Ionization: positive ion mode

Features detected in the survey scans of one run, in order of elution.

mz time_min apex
269.104 13.60 2.4e1
513.225 13.60 1.8e1
515.301 13.60 1.6e1
989.538 13.60 1.1e1
1023.461 13.61 6.1e1
538.193 13.61 5.4e1
543.184 13.61 1.9e1
418.247 13.61 1.1e1
111.121 13.61 1.1e1
779.832 13.61 1.8e1
782.317 13.61 1.5e1
101.011 13.61 1.2e1
709.207 13.62 2.6e1
272.091 13.62 1.6e1
1123.391 13.62 1.5e1
947.531 13.63 6.1e1
1022.464 13.63 5.3e1
1503.746 13.63 3.5e1
269.099 13.63 2.9e1
538.695 13.63 2.0e1
507.258 13.63 1.7e1
1501.727 13.63 1.5e1
289.618 13.63 1.3e1
536.196 13.64 6.1e1
304.981 13.64 5.7e1
506.262 13.65 5.5e1
528.341 13.65 4.5e1
1019.459 13.65 4.5e1
534.300 13.65 2.0e1
467.277 13.66 3.6e1
543.190 13.66 2.6e1
243.891 13.66 2.4e1
1121.379 13.66 2.0e1
752.370 13.66 1.5e1
987.519 13.67 5.4e1
417.250 13.67 3.4e1
542.193 13.67 3.3e1
562.307 13.67 1.9e1
947.553 13.67 4.6e1
514.309 13.67 3.0e1
640.139 13.67 1.5e1
512.231 13.68 5.6e1
713.214 13.68 3.6e1
991.564 13.68 2.2e1
1122.380 13.68 1.3e1
510.232 13.69 3.3e1
715.204 13.69 1.6e1
917.518 13.70 4.2e1
291.119 13.70 3.4e1
291.609 13.70 3.2e1
1018.463 13.70 3.0e1
781.314 13.70 2.8e1
512.742 13.70 2.7e1
1024.446 13.70 2.4e1
155.012 13.70 1.1e1
639.130 13.71 3.3e1
186.983 13.72 2.9e1
100.013 13.72 1.7e1
399.310 13.72 1.4e1
422.381 13.72 1.2e1
277.223 13.72 4.5e1
338.273 13.72 1.4e1
101.069 13.73 2.0e1
607.252 13.74 4.2e1
270.605 13.74 4.1e1
526.426 13.74 1.2e1
111.520 13.76 4.4e1
115.963 13.76 2.4e1
113.966 13.76 2.2e1
580.220 13.77 2.4e1
141.001 13.77 2.2e1
582.222 13.77 1.8e1
641.127 13.78 1.8e1
117.961 13.78 1.2e1
417.244 13.78 4.9e1
111.522 13.79 4.7e1
291.615 13.79 2.4e1
223.988 13.80 2.2e1
142.993 13.80 1.5e1
245.882 13.81 1.8e1
525.380 13.82 2.4e1
144.987 13.82 1.5e1
457.234 13.82 1.3e1
145.955 13.83 1.9e1
101.011 13.84 1.4e1
422.388 13.84 1.2e1
142.991 13.85 1.8e1
101.510 13.85 1.5e1
115.967 13.86 3.0e1
364.343 13.86 2.1e1
658.521 13.87 1.5e1
270.604 13.87 1.4e1
102.129 13.88 1.1e1
111.521 13.90 5.6e1
417.252 13.90 4.4e1
165.990 13.90 2.1e1
245.890 13.93 2.0e1
114.020 13.93 1.1e1
145.959 13.94 2.2e1
100.013 13.94 2.3e1
